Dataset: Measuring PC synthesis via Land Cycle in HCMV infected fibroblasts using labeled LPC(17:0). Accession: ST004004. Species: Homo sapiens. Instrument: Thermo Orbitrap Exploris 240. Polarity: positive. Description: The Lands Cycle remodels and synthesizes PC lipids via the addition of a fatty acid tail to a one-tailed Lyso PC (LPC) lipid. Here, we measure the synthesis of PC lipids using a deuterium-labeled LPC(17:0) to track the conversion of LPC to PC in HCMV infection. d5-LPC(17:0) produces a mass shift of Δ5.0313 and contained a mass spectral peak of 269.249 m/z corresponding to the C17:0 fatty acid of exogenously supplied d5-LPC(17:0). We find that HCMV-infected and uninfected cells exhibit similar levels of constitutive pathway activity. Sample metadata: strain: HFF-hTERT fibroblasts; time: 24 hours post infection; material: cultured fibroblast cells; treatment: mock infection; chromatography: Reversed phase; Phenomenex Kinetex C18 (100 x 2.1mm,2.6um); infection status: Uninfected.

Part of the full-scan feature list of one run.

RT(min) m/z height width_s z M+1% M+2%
7.73 597.5089 3.1e5 4 - - -
7.73 624.3407 1.9e5 9 - - -
7.74 797.6515 3.2e5 10 - - -
7.74 680.4794 1.7e5 20 - - -
7.75 806.6048 4.4e5 18 1 64 -
7.75 789.5737 3.6e5 5 2 134 -
7.75 746.5067 3.6e5 6 - - -
7.75 756.5893 3.5e5 10 - - -
7.75 1201.7812 2.9e5 5 - - -
7.75 805.5988 2.7e5 6 - - -
7.75 725.5848 2.5e5 3 - - -
7.75 536.3999 2.0e5 8 - - -
7.77 817.5878 4.5e5 9 - - -
7.77 860.5745 3.9e5 10 - - -
7.77 848.6144 3.8e5 11 1 66 -
7.77 636.5920 3.3e5 4 - - -
7.77 803.0835 3.0e5 10 - - -
7.78 841.6468 4.0e5 5 1 79 -
7.78 743.5385 4.0e5 5 - - -
7.78 821.6237 3.6e5 7 - - -
7.78 786.0909 3.5e5 6 - - -
7.78 788.5560 3.2e5 4 - - -
7.78 637.5953 2.4e5 3 - - -
7.78 863.5822 2.0e5 4 - - -
7.78 779.0826 2.0e5 4 - - -
7.78 788.5427 1.9e5 6 - - -
7.79 742.5349 4.3e5 4 - - -
7.79 820.6204 3.8e5 25 - - -
7.79 797.0827 3.7e5 8 1 57 -
7.79 855.5430 3.4e5 12 - - -
7.79 568.5661 2.3e5 6 - - -
7.81 799.0964 5.2e5 6 1 72 -
7.81 655.6709 4.6e5 3 - - -
7.81 858.5520 3.5e5 6 - - -
7.81 788.1054 3.1e5 7 - - -
7.81 536.5399 3.0e5 5 - - -
7.81 502.4100 2.9e5 15 - - -
7.81 820.5217 2.9e5 6 - - -
7.81 772.5225 2.5e5 4 - - -
7.81 624.2356 2.3e5 10 - - -
7.81 792.0890 2.2e5 5 - - -
7.81 834.5221 2.1e5 10 - - -
7.81 781.5533 1.6e5 7 - - -
7.82 881.5589 5.4e5 14 1 51 -
7.82 886.5900 4.3e5 11 - - -
7.82 235.1692 2.3e5 14 - - -
7.83 854.5399 4.1e5 10 - - -
7.83 850.5940 1.8e5 6 - - -
7.85 859.5712 3.1e5 9 - - -
7.85 981.7346 2.1e5 4 - - -
7.86 690.5423 3.8e5 8 - - -
7.86 464.2641 1.9e5 10 - - -
7.87 1362.8676 5.7e5 3 - - -
7.87 1339.8819 5.3e5 4 1 73 -
7.87 588.5320 4.4e5 4 - - -
7.87 1361.8640 4.1e5 4 - - -
7.87 454.3970 3.9e5 4 - - -
7.87 968.6993 3.4e5 4 - - -
7.87 759.6087 3.3e5 16 - - -
7.87 419.3155 2.1e5 26 - - -
7.87 790.5132 2.0e5 6 - - -
7.87 1137.8035 1.9e5 5 - - -
7.89 1144.7683 5.2e5 3 - - -
7.89 826.5942 4.5e5 6 - - -
7.89 946.7182 4.4e5 3 - - -
7.89 818.5902 3.1e5 18 - - -
7.89 863.6339 2.3e5 14 - - -
7.89 341.2685 2.2e5 8 - - -
7.89 502.2924 2.1e5 5 - - -
7.89 551.5027 1.7e5 4 - - -
7.89 642.5295 1.2e5 4 - - -
7.90 606.5534 5.0e5 4 - - -
7.90 692.5583 4.9e5 6 1 33 -
7.90 784.5235 4.5e5 5 - - -
7.90 807.6340 4.2e5 13 - - -
7.90 1493.1339 3.6e5 3 - - -
7.90 1498.1195 2.8e5 7 - - -
7.91 1514.1135 4.5e5 3 - - -
7.91 558.5088 3.5e5 3 - - -
7.91 858.5199 3.0e5 6 1 55 -
7.91 847.6886 2.7e5 4 - - -
7.91 819.5693 2.5e5 10 - - -
7.91 808.6607 1.8e5 7 - - -
7.91 836.5416 1.6e5 6 - - -
7.93 502.4101 2.1e5 27 - - -
7.93 684.5895 1.8e5 3 - - -
7.94 1148.8018 4.7e5 4 1 95 -
7.94 763.7278 4.2e5 4 1 74 -
7.94 642.6025 3.8e5 3 - - -
7.94 523.4718 3.6e5 4 - - -
7.94 1170.7844 3.5e5 4 1 76 -
7.94 563.4643 2.8e5 3 - - -
7.94 838.5548 1.2e5 7 - - -
7.95 840.5476 3.1e5 5 - - -
7.95 860.6130 1.9e5 14 - - -
7.95 874.5911 1.7e5 6 - - -
7.97 738.5402 5.6e5 6 1 55 -
7.97 818.5656 5.6e5 10 - - -
7.97 852.6101 4.0e5 5 - - -
7.97 844.6051 1.7e5 16 - - -
7.97 822.5382 1.4e5 8 - - -
7.97 425.1742 1.0e5 10 - - -
7.98 850.6307 3.0e5 15 - - -
7.98 808.6205 2.2e5 12 1 44 -
7.98 821.6238 2.1e5 19 - - -
7.98 857.5998 1.7e5 6 - - -
7.98 593.4657 1.7e5 6 - - -
7.99 579.4020 2.0e5 12 - - -
8.01 767.5773 4.8e5 5 - - -
8.01 852.5693 2.8e5 10 - - -
8.01 532.4395 1.8e5 3 - - -
8.01 696.6495 1.4e5 7 - - -
8.01 424.2176 1.1e5 11 - - -
8.01 765.5605 8.6e4 7 - - -
8.02 828.5478 2.3e5 4 - - -
8.02 718.6337 2.0e5 7 1 44 -
8.02 876.5689 1.4e5 12 - - -
8.02 861.6166 1.3e5 7 - - -
8.02 835.6560 1.1e5 9 - - -
8.02 618.5159 8.1e4 3 - - -
8.04 634.5400 2.5e5 6 1 62 -
8.04 843.6622 2.5e5 15 - - -
8.04 584.5245 2.3e5 9 1 53 -
8.04 639.4955 2.0e5 5 - - -
8.04 816.5481 1.8e5 7 1 63 -
8.04 612.1809 1.4e5 18 - - -
8.04 599.5029 1.3e5 5 - - -
8.04 834.5224 1.2e5 24 - - -
8.04 617.5127 1.2e5 6 - - -
8.04 754.5357 9.6e4 6 - - -
8.04 462.2656 9.6e4 6 - - -
8.04 274.2739 9.5e4 7 - - -
8.05 794.5663 6.0e5 11 - - -
8.05 589.4799 2.6e5 7 1 45 -
8.05 564.4313 2.3e5 113 - - -
8.05 869.5588 2.1e5 15 - - -
8.05 668.6184 2.1e5 10 - - -
8.05 1124.8019 2.0e5 3 - - -
8.05 886.5714 1.7e5 3 - - -
8.05 851.6337 1.5e5 13 - - -
8.05 634.5765 1.3e5 6 - - -
8.05 806.1056 1.2e5 6 - - -
8.06 834.6530 4.7e5 12 - - -
8.06 895.5745 4.1e5 12 1 69 -
8.06 590.5480 3.1e5 3 - - -
8.06 826.5708 2.7e5 13 - - -
8.06 549.4876 2.3e5 9 - - -
8.06 864.6100 1.2e5 5 - - -
8.06 947.5751 9.8e4 3 - - -
8.06 804.0918 9.8e4 6 2 143 -
8.08 766.6546 4.5e5 4 - - -
8.08 743.5771 1.8e5 12 - - -
8.08 756.5794 1.7e5 8 - - -
8.08 669.6220 1.5e5 6 - - -
8.08 799.5417 1.4e5 13 - - -
8.08 635.4642 1.3e5 6 - - -
8.08 419.2620 1.2e5 10 - - -
8.08 834.2376 1.0e5 8 - - -
8.09 868.5555 2.8e5 12 - - -
8.09 704.5582 2.8e5 6 1 33 -
8.09 1150.8169 1.6e5 3 - - -
8.09 884.5528 1.5e5 4 - - -
8.09 883.6156 1.0e5 11 - - -
8.09 560.4790 8.5e4 5 - - -
8.10 862.5709 5.2e5 4 1 45 -
8.10 772.6654 2.5e5 4 1 49 -
8.10 562.4100 1.7e5 32 - - -
8.10 1202.7916 1.6e5 4 - - -
8.10 827.5747 1.5e5 12 - - -
8.12 562.5554 3.3e5 4 - - -
8.12 706.5741 2.3e5 6 - - -
8.12 1153.8282 1.9e5 3 - - -
8.12 728.5565 9.0e4 6 - - -
8.13 844.6649 2.3e5 7 - - -
8.13 804.5483 1.4e5 5 - - -
8.13 840.6104 1.4e5 6 - - -
8.13 946.5720 1.4e5 15 - - -
8.14 758.6052 5.6e5 17 - - -
8.14 1184.8001 2.6e5 3 - - -
8.14 581.5612 1.7e5 4 - - -
8.14 822.6531 1.6e5 10 - - -
8.14 855.6623 1.2e5 12 - - -
8.14 844.5819 9.4e4 3 - - -
8.16 1162.8181 4.2e5 4 1 94 -
8.16 694.4952 2.9e5 4 - - -
8.16 798.5380 2.9e5 6 - - -
8.16 1347.8824 1.6e5 3 - - -
8.16 778.5885 1.4e5 5 - - -
8.16 531.4622 1.1e5 14 - - -
8.17 572.5246 5.2e5 4 1 27 -
8.17 537.4875 5.1e5 4 1 36 -
8.17 577.4800 5.1e5 4 1 45 -
8.17 888.5862 4.8e5 4 1 31 36
8.17 656.6182 3.9e5 4 1 46 -
8.17 918.7079 3.1e5 2 - - -
8.17 736.5062 2.1e5 3 - - -
8.17 798.6806 2.0e5 5 - - -
8.17 1070.7569 2.0e5 4 - - -
8.17 638.6552 1.7e5 3 - - -
8.17 761.7122 1.6e5 5 - - -
8.17 888.6461 1.5e5 13 - - -
8.17 603.5346 1.4e5 4 - - -
8.17 682.5739 1.4e5 5 - - -
8.18 784.6209 5.0e5 14 1 47 -
8.18 652.6711 4.1e5 4 1 48 -
8.18 821.6493 3.4e5 11 - - -
8.18 766.6544 2.8e5 4 1 59 -
8.18 774.5383 2.7e5 6 1 40 -
8.18 587.5482 2.3e5 4 - - -
8.18 808.6532 2.3e5 5 - - -
8.18 848.6132 1.3e5 15 1 81 -
8.18 638.5716 1.3e5 6 - - -
8.18 726.5411 1.2e5 9 - - -
8.18 695.6373 1.1e5 6 - - -
8.18 805.6129 7.6e4 3 - - -
8.20 837.6831 2.0e5 11 - - -
8.20 700.2515 1.2e5 4 - - -
8.20 702.5429 1.2e5 6 - - -
8.20 339.2892 8.9e4 11 - - -
8.20 792.5653 7.6e4 21 - - -
8.21 782.6511 5.2e5 13 1 33 -
8.21 610.5401 3.2e5 8 1 49 -
8.21 853.6479 1.6e5 17 - - -
8.22 624.2359 5.4e5 5 1 46 26
8.22 615.4956 2.5e5 9 1 49 -
8.22 575.5031 2.2e5 9 1 50 -
8.22 802.5715 2.1e5 8 1 37 -
8.22 694.6339 1.8e5 9 - - -
8.22 610.4100 8.1e4 44 - - -
8.24 792.6701 4.6e5 4 1 50 -
8.24 842.5631 2.9e5 4 1 47 -
8.24 911.8005 2.1e5 4 - - -
8.24 848.6366 1.4e5 3 - - -
8.24 630.6180 1.3e5 4 - - -
8.24 838.6866 9.9e4 8 - - -
8.24 876.6695 9.4e4 3 - - -
8.24 668.5819 8.2e4 8 - - -
8.24 846.6206 7.5e4 8 - - -
8.25 1296.3631 2.6e5 3 - - -
8.25 822.6362 2.0e5 30 - - -
8.25 1295.3643 1.8e5 4 - - -
8.25 860.6125 1.0e5 7 - - -
8.25 830.6257 8.4e4 4 - - -
8.25 464.3734 7.3e4 8 - - -
8.25 551.3708 5.6e4 13 - - -
8.26 864.6463 2.9e5 17 - - -
8.26 900.5864 1.0e5 3 - - -
8.26 790.6540 9.7e4 8 - - -
8.26 1139.8205 9.2e4 3 - - -
8.26 507.3654 6.5e4 7 - - -
8.26 420.2189 5.9e4 7 - - -
8.28 582.5818 4.9e5 4 1 39 -
8.28 825.6836 4.4e5 11 1 49 -
8.28 852.6460 2.1e5 17 - - -
8.28 608.5271 7.4e4 5 - - -
8.28 779.5750 5.9e4 7 - - -
8.29 682.6339 4.4e5 7 1 39 -
8.29 756.5896 3.9e5 9 1 46 -
8.29 563.5032 3.8e5 7 1 43 -
8.29 790.5717 3.0e5 6 1 44 -
8.29 812.5544 1.2e5 6 - - -
8.29 467.2211 8.0e4 46 - - -
8.29 210.1206 6.9e4 7 - - -
8.29 846.5971 6.4e4 6 - - -
8.29 382.1707 6.2e4 7 - - -
8.29 312.3260 5.6e4 7 - - -
8.31 775.6681 3.3e5 11 1 59 -
8.31 1172.7995 1.6e5 4 - - -
8.31 640.5872 7.2e4 5 - - -
8.31 602.4473 6.6e4 10 - - -
8.31 574.3161 6.4e4 10 - - -
8.32 1150.8173 2.1e5 5 1 66 -
8.32 846.6568 1.2e5 10 1 67 -
8.32 876.5869 9.5e4 6 - - -
8.32 448.2692 7.1e4 8 - - -
8.32 797.6496 6.7e4 6 - - -
8.32 800.5533 6.0e4 7 - - -
8.33 786.6809 5.7e5 4 - - -
8.33 854.6257 1.9e5 6 1 58 -
8.33 720.6497 1.3e5 7 - - -
8.33 560.4792 1.2e5 32 - - -
8.33 877.6368 9.1e4 9 - - -
8.33 892.5997 8.3e4 14 - - -
8.33 876.6077 6.4e4 7 - - -
8.35 636.5558 3.0e5 7 1 42 -
8.35 601.5196 2.7e5 5 1 31 -
8.35 641.5113 2.6e5 7 1 47 -
8.35 687.4777 2.3e5 5 - - -
8.35 792.5879 1.8e5 7 - - -
8.35 865.6499 1.7e5 18 - - -
8.35 897.6349 1.3e5 11 - - -
8.35 1009.7667 7.7e4 4 - - -
8.35 569.3665 7.3e4 37 - - -
8.36 636.5922 5.7e5 4 1 39 -
8.36 641.5459 5.2e5 5 - - -
8.36 696.6131 4.8e5 6 1 51 -
8.36 1215.9915 4.3e5 3 1 81 -
8.36 597.5086 3.3e5 6 1 42 -
8.36 594.5819 1.9e5 3 - - -
8.36 704.4677 1.5e5 3 - - -
8.36 1000.7647 1.3e5 3 - - -
8.36 670.5615 1.0e5 4 - - -
8.36 858.6792 8.5e4 3 - - -
8.37 576.5712 3.1e5 4 1 47 -
8.37 693.5631 2.5e5 4 - - -
8.37 893.6233 2.0e5 11 - - -
8.37 688.6079 1.5e5 3 - - -
8.37 920.6423 1.5e5 14 1 86 -
8.37 616.5635 1.2e5 3 - - -
8.37 766.5706 1.2e5 8 - - -
8.37 971.6399 1.1e5 11 1 69 -
8.37 737.7124 1.1e5 3 - - -
8.37 965.6227 9.9e4 7 - - -
8.37 857.6777 7.9e4 14 - - -
8.37 1039.6272 7.0e4 6 - - -
8.37 415.2117 5.1e4 13 - - -
8.39 812.6964 5.4e5 4 - - -
8.39 903.6520 4.8e5 11 1 62 18
8.39 624.5558 2.0e5 7 - - -
8.39 1244.0233 1.4e5 3 - - -
8.39 823.6392 1.1e5 20 - - -
8.39 898.6382 1.0e5 9 - - -
8.39 839.6794 1.0e5 10 - - -
8.39 715.5090 8.8e4 3 - - -
8.39 810.6360 8.4e4 18 - - -
8.39 851.6367 8.1e4 16 - - -
8.39 872.7322 7.3e4 11 - - -
8.39 435.3216 6.5e4 12 - - -
8.39 410.3476 5.3e4 8 - - -
8.40 834.6785 5.5e5 4 1 41 -
8.40 663.4956 3.6e5 5 1 40 -
8.40 780.6696 2.1e5 3 1 52 -
8.40 724.6442 2.1e5 5 1 55 -
8.40 845.6787 1.4e5 17 - - -
8.40 708.6496 1.2e5 7 - - -
8.40 635.5021 1.2e5 4 - - -
8.40 786.6364 1.1e5 16 - - -
8.40 890.6620 8.5e4 14 - - -
8.40 863.6322 6.3e4 11 - - -
8.41 313.2736 5.3e5 5 1 24 -
8.41 748.6212 4.9e5 14 1 53 -
8.41 822.5978 2.6e5 7 1 57 -
8.41 656.6186 2.0e5 5 - - -
8.41 669.5771 1.6e5 5 - - -
8.41 629.5112 1.6e5 8 - - -
8.41 628.5869 1.5e5 5 - - -
8.41 844.5785 1.3e5 4 - - -
8.41 425.1742 1.2e5 57 - - -
8.41 740.6394 6.8e4 4 - - -
8.41 836.1664 5.6e4 8 - - -
8.43 602.5869 5.6e5 7 1 45 -
8.43 798.6371 3.8e5 24 1 61 -
8.43 620.5973 3.6e5 7 1 37 -
8.43 607.4695 2.3e5 5 1 49 -
8.43 894.6272 1.1e5 10 - - -
8.43 721.7174 1.1e5 7 - - -
8.44 828.6473 6.0e5 15 1 57 -
8.44 833.6787 2.1e5 16 - - -
8.44 806.6858 1.4e5 5 - - -
8.44 648.5559 1.0e5 3 - - -
8.44 683.3186 6.0e4 6 - - -
8.44 665.5692 5.4e4 21 - - -
8.46 551.5509 2.3e5 4 - - -
8.46 652.6711 8.7e4 3 - - -
8.46 614.5713 7.3e4 5 - - -
8.46 866.6022 7.1e4 4 - - -
8.46 358.3679 6.7e4 13 - - -
8.46 593.4661 5.0e4 11 - - -
8.48 684.5896 5.8e5 5 1 40 -
8.48 763.7280 5.7e5 5 1 56 -
8.48 866.6623 3.7e5 17 - - -
8.48 380.3522 2.9e5 5 - - -
8.48 749.7121 1.5e5 5 - - -
8.48 756.6344 1.5e5 6 1 50 -
8.48 619.5275 9.0e4 6 1 65 -
8.50 579.5345 1.8e5 7 1 39 -
8.50 791.6349 1.6e5 18 - - -
8.50 868.6684 7.6e4 12 - - -
8.50 490.3891 4.8e4 24 - - -
8.51 782.6051 3.7e5 7 1 49 -
8.51 804.5873 1.7e5 7 1 44 -
8.51 622.5426 1.6e5 4 1 41 -
8.51 740.6565 1.3e5 5 1 48 -
8.51 826.5698 7.0e4 5 - - -
8.52 596.5975 2.9e5 4 1 39 -
8.52 339.2892 2.1e5 5 - - -
8.52 682.6340 1.6e5 6 1 50 -
8.52 890.6025 1.5e5 7 1 53 -
8.52 776.6048 1.4e5 15 - - -
8.52 654.6030 1.2e5 6 1 40 -
8.52 1164.8332 1.1e5 3 - - -
8.52 701.6809 1.0e5 3 - - -
8.52 656.5630 8.8e4 7 - - -
8.52 325.2736 8.8e4 5 - - -
8.52 595.5296 8.4e4 3 - - -
8.52 582.5503 8.3e4 4 - - -
8.52 912.5841 7.8e4 3 - - -
8.54 789.6844 5.8e5 10 1 57 15
8.54 839.6992 3.7e5 12 1 71 16
8.54 867.6656 2.2e5 16 - - -
